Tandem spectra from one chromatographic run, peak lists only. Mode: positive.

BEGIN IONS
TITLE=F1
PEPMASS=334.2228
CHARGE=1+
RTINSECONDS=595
303.1803 15
280.2636 26
161.0811 87
157.1227 100
143.0705 60
129.0548 37
125.0963 87
115.0755 52
111.0442 84
97.1014 46
END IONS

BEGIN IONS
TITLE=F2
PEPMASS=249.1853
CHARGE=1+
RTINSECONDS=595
249.1851 100
231.1746 20
213.1641 33
203.1798 14
189.1639 13
173.1327 13
171.1171 11
163.1484 12
147.1170 11
133.1014 13
END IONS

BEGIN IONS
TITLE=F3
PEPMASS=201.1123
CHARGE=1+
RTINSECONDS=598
201.1122 43
169.0862 5
161.0811 12
143.0705 19
129.0548 56
115.0755 48
111.0442 100
97.0650 13
83.0494 21
END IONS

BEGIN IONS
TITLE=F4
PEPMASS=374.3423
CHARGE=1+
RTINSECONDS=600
374.3420 100
292.2634 2
261.2215 2
248.2011 2
166.1229 2
135.0806 3
127.1482 1
126.1279 2
114.1279 11
85.1014 12
END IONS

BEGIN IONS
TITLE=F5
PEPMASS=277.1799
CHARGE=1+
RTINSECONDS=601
231.1748 9
221.1176 15
203.1060 8
189.0736 8
165.0549 31
161.0964 6
147.0443 25
137.0599 100
111.0442 13
81.0702 11
END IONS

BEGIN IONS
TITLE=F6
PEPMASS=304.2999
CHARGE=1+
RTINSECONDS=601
304.2997 100
212.2375 26
91.0543 45
END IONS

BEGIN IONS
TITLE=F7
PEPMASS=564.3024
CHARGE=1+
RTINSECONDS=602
387.2021 22
201.1124 100
169.0863 6
161.0811 6
143.0705 10
129.0548 9
115.0755 7
111.0442 25
END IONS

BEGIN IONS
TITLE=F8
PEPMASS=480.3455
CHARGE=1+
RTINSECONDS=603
480.3452 17
184.0737 14
125.0000 6
104.1072 100
86.0967 10
END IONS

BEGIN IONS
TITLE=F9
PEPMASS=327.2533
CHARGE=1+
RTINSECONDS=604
309.2421 42
277.2161 92
183.1380 38
139.1118 79
121.1012 91
113.0961 100
95.0856 70
93.0699 39
85.1013 76
81.0701 44
END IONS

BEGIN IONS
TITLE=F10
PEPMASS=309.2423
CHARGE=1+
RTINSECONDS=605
309.2420 53
277.2162 100
165.1277 23
151.1121 14
125.0963 15
107.0857 16
95.0856 15
93.0701 19
85.1014 13
81.0701 16
END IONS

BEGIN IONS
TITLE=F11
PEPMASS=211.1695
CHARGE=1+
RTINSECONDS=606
211.1696 100
165.1641 35
127.0756 43
123.1170 29
123.0806 36
109.1014 68
109.0650 25
95.0857 70
83.0858 25
81.0702 29
END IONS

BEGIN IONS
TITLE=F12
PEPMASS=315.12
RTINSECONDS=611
283.0969 6
215.0707 12
105.0337 8
101.0600 100
END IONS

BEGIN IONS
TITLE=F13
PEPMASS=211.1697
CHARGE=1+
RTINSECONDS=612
211.1693 100
165.1641 27
127.0756 41
123.1170 27
109.1014 62
109.0650 20
98.9843 21
95.0857 43
83.0858 27
81.0701 25
END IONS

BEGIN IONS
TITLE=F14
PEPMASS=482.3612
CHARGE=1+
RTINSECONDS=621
482.3611 20
184.0736 15
125.0000 6
104.1071 100
86.0966 10
END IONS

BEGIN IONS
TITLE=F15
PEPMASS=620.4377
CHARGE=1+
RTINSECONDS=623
603.4126 22
277.2167 45
270.3159 34
233.1906 27
177.1126 21
165.0915 21
133.0862 74
121.0651 27
89.0600 100
87.0443 18
END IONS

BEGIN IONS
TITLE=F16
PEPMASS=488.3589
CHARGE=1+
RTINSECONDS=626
471.3321 39
359.2072 74
277.2166 50
270.3163 38
233.1903 28
177.1126 23
165.0914 56
133.0862 72
121.0651 66
89.0599 100
END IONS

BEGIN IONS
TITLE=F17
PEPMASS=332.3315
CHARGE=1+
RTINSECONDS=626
332.3312 100
240.2688 26
91.0543 41
END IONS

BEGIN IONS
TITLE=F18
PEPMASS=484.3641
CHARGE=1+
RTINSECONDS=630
283.2270 17
251.2009 33
202.1441 31
186.1492 41
170.1179 100
154.1228 16
125.0963 21
114.1280 30
107.0857 15
100.1122 31
END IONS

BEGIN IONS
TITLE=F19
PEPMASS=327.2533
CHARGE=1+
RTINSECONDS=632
295.2267 100
295.1713 28
277.2164 80
141.1275 36
121.1013 24
109.1013 22
107.0857 24
95.0856 31
93.0701 25
81.0702 29
END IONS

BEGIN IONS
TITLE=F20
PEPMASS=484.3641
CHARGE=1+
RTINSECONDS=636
342.2282 19
279.2320 42
186.1492 100
174.1128 42
169.1226 19
154.1229 36
143.0705 21
142.0866 98
128.1435 19
125.0600 33
END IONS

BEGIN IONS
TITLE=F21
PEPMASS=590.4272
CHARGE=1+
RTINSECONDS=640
573.4006 15
291.2318 40
247.2059 26
177.1125 22
165.0912 19
133.0861 73
121.0649 28
89.0599 100
87.0443 14
85.1014 21
END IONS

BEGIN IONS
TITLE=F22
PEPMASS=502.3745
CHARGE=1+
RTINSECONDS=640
485.3478 22
359.2069 46
291.2318 37
247.2058 27
177.1125 18
165.0913 44
133.0861 68
121.0649 61
89.0598 100
85.1014 24
END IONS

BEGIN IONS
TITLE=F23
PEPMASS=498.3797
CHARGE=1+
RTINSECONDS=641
311.2579 12
298.2376 13
279.2319 34
266.2116 16
200.1647 11
188.1283 24
174.1127 31
156.1022 51
139.0755 24
128.1435 100
END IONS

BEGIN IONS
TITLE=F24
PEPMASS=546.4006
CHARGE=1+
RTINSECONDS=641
529.3743 20
403.2334 20
291.2320 41
247.2060 26
177.1126 22
165.0913 26
133.0861 74
121.0650 39
89.0599 100
85.1014 21
END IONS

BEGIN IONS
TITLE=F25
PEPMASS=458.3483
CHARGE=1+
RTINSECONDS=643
441.3219 25
315.1806 100
291.2320 24
247.2059 19
209.1176 23
165.0914 54
133.0861 70
121.0650 82
89.0599 93
85.1014 26
END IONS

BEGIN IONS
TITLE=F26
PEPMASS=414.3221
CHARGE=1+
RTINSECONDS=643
397.2956 8
271.1542 100
209.1177 12
177.1126 7
165.0914 46
133.0861 26
121.0650 69
93.0700 8
89.0599 48
85.1014 21
END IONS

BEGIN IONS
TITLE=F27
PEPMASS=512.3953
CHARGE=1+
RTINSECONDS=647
312.2529 13
280.2269 15
279.2316 34
202.1437 26
186.1489 26
170.1176 100
154.1227 12
128.1434 93
125.0961 16
107.0856 13
END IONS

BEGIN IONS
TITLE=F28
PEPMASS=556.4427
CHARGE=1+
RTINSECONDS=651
539.4158 8
371.2277 5
257.2477 8
177.1123 17
133.0860 55
117.0911 6
97.1013 4
89.0598 100
87.0442 5
85.1014 18
END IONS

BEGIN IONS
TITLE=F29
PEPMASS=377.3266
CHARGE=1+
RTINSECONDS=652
377.3223 7
277.1797 5
195.1230 47
177.1125 9
151.0969 8
133.0861 47
107.0704 7
97.1013 4
89.0599 100
85.1014 45
END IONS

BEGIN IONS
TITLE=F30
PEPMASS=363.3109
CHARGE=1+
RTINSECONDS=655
363.3144 5
195.1229 19
177.1124 7
151.0967 6
133.0861 35
107.0704 6
89.0599 100
85.1014 16
END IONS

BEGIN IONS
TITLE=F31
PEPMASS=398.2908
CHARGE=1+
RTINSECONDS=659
255.1230 35
177.0912 12
149.0963 12
133.0650 6
121.0649 7
117.0547 100
85.1014 11
END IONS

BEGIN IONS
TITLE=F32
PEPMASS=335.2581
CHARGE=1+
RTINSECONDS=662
303.2318 100
285.2578 7
275.2370 23
191.1432 8
175.1483 6
135.1169 7
133.1013 5
121.1013 6
109.1013 6
107.0856 7
END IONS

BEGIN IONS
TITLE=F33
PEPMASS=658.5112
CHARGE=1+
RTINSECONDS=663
641.4860 4
271.2632 5
227.2010 5
177.1123 17
133.0860 58
117.0912 7
89.0599 100
87.0442 8
85.1014 16
END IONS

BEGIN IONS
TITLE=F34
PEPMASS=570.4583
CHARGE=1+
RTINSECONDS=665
553.4370 6
371.2281 8
271.2630 4
177.1123 17
133.0861 55
117.0911 5
89.0599 100
87.0442 5
85.1014 14
END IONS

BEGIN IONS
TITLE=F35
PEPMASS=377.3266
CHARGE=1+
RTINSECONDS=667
195.1229 19
177.1125 5
151.0967 6
133.0861 32
107.0704 6
89.0599 100
85.1014 15
END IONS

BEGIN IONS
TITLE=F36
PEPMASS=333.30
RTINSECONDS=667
151.0967 38
133.0861 17
107.0704 6
89.0599 100
85.1014 31
END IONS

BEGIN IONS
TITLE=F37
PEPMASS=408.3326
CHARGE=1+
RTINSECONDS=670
223.1180 18
163.0966 7
117.0547 100
89.0598 14
85.1013 7
END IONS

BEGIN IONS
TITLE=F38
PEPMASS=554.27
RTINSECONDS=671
373.0809 13
371.1017 31
355.0704 100
299.0615 49
285.0096 53
268.9784 9
225.0432 38
223.0640 59
117.0547 15
91.0574 49
END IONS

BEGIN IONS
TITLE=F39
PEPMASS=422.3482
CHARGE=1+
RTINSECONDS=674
223.1180 25
163.0967 7
117.0548 100
89.0598 6
87.0442 6
85.1014 13
END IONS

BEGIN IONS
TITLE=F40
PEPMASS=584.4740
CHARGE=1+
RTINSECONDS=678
567.4474 9
371.2278 6
285.2787 6
177.1123 17
133.0860 54
117.0911 5
97.1013 4
89.0598 100
87.0442 4
85.1013 16
END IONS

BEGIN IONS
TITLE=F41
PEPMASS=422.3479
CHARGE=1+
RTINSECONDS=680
223.1179 18
163.0966 7
117.0547 100
89.0598 13
87.0442 6
85.1013 6
END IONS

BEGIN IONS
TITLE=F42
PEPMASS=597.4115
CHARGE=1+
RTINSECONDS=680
580.3850 100
334.2742 29
316.1756 53
265.2163 34
247.2058 17
155.1431 24
155.1069 25
137.1326 23
95.0856 20
81.0701 16
END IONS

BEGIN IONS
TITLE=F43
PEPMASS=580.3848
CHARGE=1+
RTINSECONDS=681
580.3853 80
334.2742 56
316.1758 100
265.2164 62
247.2057 37
155.1432 44
155.1069 56
137.1327 47
95.0857 49
81.0702 37
END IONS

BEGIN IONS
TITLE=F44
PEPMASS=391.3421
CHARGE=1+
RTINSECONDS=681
391.3401 5
195.1229 20
177.1125 7
151.0967 6
133.0861 37
107.0704 7
89.0599 100
85.1014 17
END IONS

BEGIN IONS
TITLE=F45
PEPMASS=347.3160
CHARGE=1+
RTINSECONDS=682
151.0967 36
133.0861 21
107.0704 7
89.0599 100
85.1014 15
END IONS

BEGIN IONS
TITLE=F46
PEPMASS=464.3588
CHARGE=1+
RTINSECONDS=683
233.1023 11
159.0655 100
133.0861 7
115.0391 30
99.0442 25
89.0599 7
85.1014 4
END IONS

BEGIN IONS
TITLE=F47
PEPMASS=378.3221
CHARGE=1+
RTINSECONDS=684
378.3186 14
337.2561 15
201.1121 4
179.0916 28
119.0707 6
117.0547 100
107.0704 5
103.0390 4
89.0598 6
87.0443 6
END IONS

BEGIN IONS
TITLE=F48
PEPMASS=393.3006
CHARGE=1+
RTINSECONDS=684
361.2742 100
177.1275 23
165.1275 6
147.1170 6
135.0805 17
121.1013 6
107.0856 8
101.0962 5
93.0700 6
81.0701 7
END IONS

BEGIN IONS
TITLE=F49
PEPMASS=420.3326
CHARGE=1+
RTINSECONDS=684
221.1025 5
189.0760 14
159.0655 89
115.0391 100
99.0442 27
89.0599 25
87.0441 9
END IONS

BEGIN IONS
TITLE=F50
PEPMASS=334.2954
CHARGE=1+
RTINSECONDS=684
317.2684 7
135.0653 70
117.0548 100
103.0391 48
85.1013 6
END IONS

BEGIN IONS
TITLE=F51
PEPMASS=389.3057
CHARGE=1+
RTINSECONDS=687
357.2794 100
339.2682 13
191.1432 9
161.1327 26
159.1170 11
133.1012 12
119.0857 13
107.0856 11
95.0856 12
93.0700 9
END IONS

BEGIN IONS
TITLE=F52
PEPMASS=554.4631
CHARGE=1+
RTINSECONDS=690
327.2014 28
177.1125 23
133.0860 71
89.0599 100
87.0442 5
85.1015 13
END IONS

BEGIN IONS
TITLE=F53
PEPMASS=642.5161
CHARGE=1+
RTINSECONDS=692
625.4880 5
177.1122 17
133.0861 52
117.0911 7
97.1013 4
89.0599 100
87.0442 8
85.1014 16
83.0859 5
END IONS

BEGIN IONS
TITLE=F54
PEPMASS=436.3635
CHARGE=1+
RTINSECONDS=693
223.1180 15
163.0967 6
117.0548 100
89.0599 13
87.0443 5
85.1014 7
END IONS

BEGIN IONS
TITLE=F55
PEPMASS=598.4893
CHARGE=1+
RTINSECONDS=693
581.4655 10
371.2271 7
299.2946 6
177.1123 19
133.0860 61
117.0916 6
97.1011 7
89.0599 100
87.0442 5
85.1013 14
END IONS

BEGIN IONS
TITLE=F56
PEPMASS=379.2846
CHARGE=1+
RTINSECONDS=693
379.2846 22
347.2585 93
263.2006 76
231.1593 48
205.1590 22
193.1225 100
179.1433 17
153.1276 39
135.1169 58
89.0598 17
END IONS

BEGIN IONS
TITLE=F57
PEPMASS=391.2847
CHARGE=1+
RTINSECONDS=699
391.2847 16
359.2586 38
275.2006 100
245.1750 21
203.1432 11
191.1068 45
177.1276 12
167.1434 11
149.1328 22
85.0650 15
END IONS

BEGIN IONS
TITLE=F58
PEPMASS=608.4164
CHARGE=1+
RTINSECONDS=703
608.4163 83
362.3061 52
316.1755 100
293.2475 58
183.1747 37
155.1068 58
109.1013 62
95.0857 65
83.0858 35
81.0701 42
END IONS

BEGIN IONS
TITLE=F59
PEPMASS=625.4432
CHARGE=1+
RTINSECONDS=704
608.4164 100
426.2488 14
362.3057 24
316.1755 50
293.2471 30
275.2368 17
183.1747 17
155.1068 23
109.1013 22
95.0856 24
END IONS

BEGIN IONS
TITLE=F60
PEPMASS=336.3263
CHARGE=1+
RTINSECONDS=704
336.3262 34
319.2999 85
301.2890 43
123.1169 35
121.1013 31
109.1013 72
97.1013 45
95.0856 100
83.0857 53
81.0701 79
END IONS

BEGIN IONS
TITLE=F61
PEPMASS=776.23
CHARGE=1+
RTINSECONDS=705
429.0893 22
371.1017 28
359.0291 64
355.0705 100
299.0618 92
285.0098 69
225.0433 32
223.0642 24
167.0556 32
91.0576 81
END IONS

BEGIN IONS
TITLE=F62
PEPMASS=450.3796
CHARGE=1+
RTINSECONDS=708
223.1181 19
163.0966 7
117.0548 100
89.0599 11
87.0442 7
85.1014 6
END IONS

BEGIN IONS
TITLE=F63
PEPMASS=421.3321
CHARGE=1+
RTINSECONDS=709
389.3058 100
191.1430 5
177.1277 18
157.0866 6
135.0806 16
107.0857 9
101.0963 5
95.0857 8
93.0702 6
81.0702 6
END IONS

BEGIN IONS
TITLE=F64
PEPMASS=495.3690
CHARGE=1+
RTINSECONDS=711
477.3580 42
445.3315 34
427.3206 28
399.3265 47
385.3104 37
367.3000 24
363.2900 100
361.2739 32
303.2684 71
95.0857 29
END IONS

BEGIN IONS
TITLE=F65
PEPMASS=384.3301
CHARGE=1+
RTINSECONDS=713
336.3263 45
319.2998 100
301.2889 50
123.1169 34
121.1013 28
109.1014 49
97.1013 41
95.0857 75
83.0858 46
81.0701 73
END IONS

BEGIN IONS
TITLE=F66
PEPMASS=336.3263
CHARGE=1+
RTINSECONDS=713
336.3255 38
319.3002 85
301.2894 49
133.1014 37
121.1013 34
109.1015 58
97.1013 44
95.0857 95
83.0857 54
81.0701 100
END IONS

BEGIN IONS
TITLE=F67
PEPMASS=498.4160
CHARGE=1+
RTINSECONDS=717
481.3892 67
263.2371 42
245.2263 42
151.1119 68
133.1013 100
123.1170 45
109.1013 62
95.0856 39
93.0700 56
81.0701 47
END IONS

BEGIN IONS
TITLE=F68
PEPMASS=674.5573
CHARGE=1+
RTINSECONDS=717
309.2425 73
295.2269 100
277.2162 89
165.1278 13
141.1274 13
121.1012 17
113.0961 13
99.0806 11
95.0856 11
81.0701 14
END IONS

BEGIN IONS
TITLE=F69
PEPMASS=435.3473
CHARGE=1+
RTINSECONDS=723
417.3374 31
399.3264 100
325.2894 31
305.2848 28
301.2885 30
133.1010 22
109.1013 27
107.0856 24
95.0857 52
81.0701 29
END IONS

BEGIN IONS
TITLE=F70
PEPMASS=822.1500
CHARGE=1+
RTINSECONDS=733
608.9910 21
594.9392 22
534.9709 23
460.9522 22
299.0614 51
239.0952 41
225.0436 23
167.0557 100
149.0450 31
91.0575 99
END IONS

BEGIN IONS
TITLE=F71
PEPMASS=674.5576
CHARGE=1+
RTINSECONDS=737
327.2526 20
309.2424 100
295.2270 65
277.2163 79
217.1435 17
165.1277 20
139.1120 14
121.1013 18
113.0963 19
95.0857 16
END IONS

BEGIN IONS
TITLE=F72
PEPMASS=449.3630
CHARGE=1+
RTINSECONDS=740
431.3525 47
413.3428 100
339.3071 44
315.3051 56
159.1177 42
147.1173 53
109.1016 46
107.0859 44
95.0856 63
81.0703 70
END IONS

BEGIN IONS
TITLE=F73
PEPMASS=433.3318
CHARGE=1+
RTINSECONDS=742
387.3259 80
383.2959 47
355.2997 43
341.2843 48
313.2885 43
159.1176 35
157.0864 100
109.1016 35
95.0855 52
81.0702 44
END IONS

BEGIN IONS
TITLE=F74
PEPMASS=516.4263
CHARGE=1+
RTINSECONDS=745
313.2735 26
299.2578 100
281.2473 36
263.2368 47
245.2268 42
109.1014 40
97.1014 37
95.0857 43
83.0858 37
81.0702 38
END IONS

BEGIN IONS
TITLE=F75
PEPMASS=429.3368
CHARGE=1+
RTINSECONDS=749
429.3398 61
411.3267 53
399.3262 100
219.1748 95
203.1798 47
191.1794 36
149.1328 39
135.1169 36
109.1013 43
95.0857 64
END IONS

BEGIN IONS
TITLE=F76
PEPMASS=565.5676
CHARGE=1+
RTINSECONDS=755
565.5643 17
327.3369 21
310.3105 98
309.3266 30
299.3057 23
282.2792 100
281.2953 31
END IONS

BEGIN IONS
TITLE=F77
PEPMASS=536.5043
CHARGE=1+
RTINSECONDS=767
518.4900 7
280.2634 27
262.2532 100
105.0699 6
95.0855 8
94.0652 43
93.0701 7
82.0652 8
81.0700 7
80.0499 8
END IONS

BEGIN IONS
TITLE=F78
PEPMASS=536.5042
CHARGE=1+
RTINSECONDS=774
518.4931 6
280.2634 24
262.2532 100
133.1011 6
96.0810 6
94.0652 43
91.0543 6
82.0653 6
81.0701 7
80.0497 10
END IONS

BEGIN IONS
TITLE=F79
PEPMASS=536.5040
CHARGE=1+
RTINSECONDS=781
518.4931 7
280.2634 25
262.2530 100
133.1014 5
96.0808 5
95.0859 4
94.0652 37
82.0652 5
81.0700 5
80.0497 7
END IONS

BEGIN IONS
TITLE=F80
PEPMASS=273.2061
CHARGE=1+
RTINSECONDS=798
208.9550 6
161.0811 100
147.0655 8
143.0705 62
129.0548 40
115.0755 56
111.0442 75
101.0598 12
97.0648 9
83.0494 9
END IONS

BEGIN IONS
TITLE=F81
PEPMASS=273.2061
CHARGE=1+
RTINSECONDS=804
161.0811 100
147.0653 7
143.0704 64
129.0547 42
115.0755 60
111.0442 74
101.0598 10
97.0649 8
83.0494 10
END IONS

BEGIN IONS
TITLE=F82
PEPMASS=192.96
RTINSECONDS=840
192.9634 84
175.0748 4
174.9528 100
148.9735 26
147.0805 6
120.0526 38
119.0857 5
119.0492 21
105.0698 5
86.9997 4
END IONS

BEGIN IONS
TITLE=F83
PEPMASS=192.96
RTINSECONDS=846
192.9634 91
175.0751 4
174.9528 100
148.9736 24
147.0806 4
120.0527 34
119.0856 5
119.0493 22
88.9968 5
86.9998 6
END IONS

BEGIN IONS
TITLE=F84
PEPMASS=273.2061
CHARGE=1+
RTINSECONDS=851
161.0811 100
147.0652 8
143.0705 68
129.0548 42
115.0755 59
111.0442 79
101.0598 11
97.0649 9
83.0494 11
END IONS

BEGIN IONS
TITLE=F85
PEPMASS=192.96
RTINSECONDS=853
192.9634 85
175.0753 6
174.9528 100
148.9736 22
147.0806 7
120.0527 31
119.0858 5
119.0494 17
88.9969 4
86.9997 4
END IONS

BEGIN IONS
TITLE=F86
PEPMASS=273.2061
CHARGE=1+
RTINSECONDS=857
161.0811 100
147.0654 6
143.0705 68
129.0547 43
115.0755 58
111.0442 76
101.0598 12
97.0649 9
83.0495 9
END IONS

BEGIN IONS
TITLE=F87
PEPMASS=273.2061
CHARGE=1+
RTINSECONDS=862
161.0810 100
147.0655 8
143.0704 70
129.0547 43
115.0755 60
111.0442 79
101.0598 13
97.0649 8
83.0494 11
END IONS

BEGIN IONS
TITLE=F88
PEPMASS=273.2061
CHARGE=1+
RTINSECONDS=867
161.0811 100
147.0655 8
143.0705 66
129.0547 39
115.0755 57
111.0442 72
101.0599 11
97.0650 8
83.0494 12
END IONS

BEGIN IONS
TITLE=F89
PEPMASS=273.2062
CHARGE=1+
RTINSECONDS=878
161.0811 100
147.0656 7
143.0704 69
129.0547 43
115.0755 63
111.0442 79
101.0598 12
97.0650 8
83.0494 11
END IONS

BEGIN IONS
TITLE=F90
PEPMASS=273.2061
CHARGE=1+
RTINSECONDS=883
161.0811 100
147.0654 7
143.0705 64
129.0548 42
115.0755 57
111.0442 75
101.0600 12
97.0650 8
83.0495 9
END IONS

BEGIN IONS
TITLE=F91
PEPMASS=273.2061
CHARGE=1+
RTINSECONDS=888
161.0811 100
147.0653 8
143.0705 61
129.0547 40
115.0755 55
111.0442 72
101.0599 11
97.0651 8
83.0493 14
END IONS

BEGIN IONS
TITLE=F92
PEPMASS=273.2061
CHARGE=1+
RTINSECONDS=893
161.0811 100
147.0652 8
143.0705 65
129.0548 40
115.0755 56
111.0442 81
101.0598 9
97.0648 7
83.0494 12
END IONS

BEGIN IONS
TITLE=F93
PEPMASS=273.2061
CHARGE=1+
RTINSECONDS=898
161.0810 100
147.0655 7
143.0704 64
129.0547 37
115.0755 58
111.0442 73
101.0598 11
97.0649 9
83.0493 10
END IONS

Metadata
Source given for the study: environmental samples
MS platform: Q Exactive
Study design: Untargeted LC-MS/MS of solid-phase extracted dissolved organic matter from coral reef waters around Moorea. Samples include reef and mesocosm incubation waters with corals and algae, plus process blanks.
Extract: solid-phase extraction (PPL)
Material: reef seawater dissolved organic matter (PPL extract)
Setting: coral reef, Moorea
Dataset: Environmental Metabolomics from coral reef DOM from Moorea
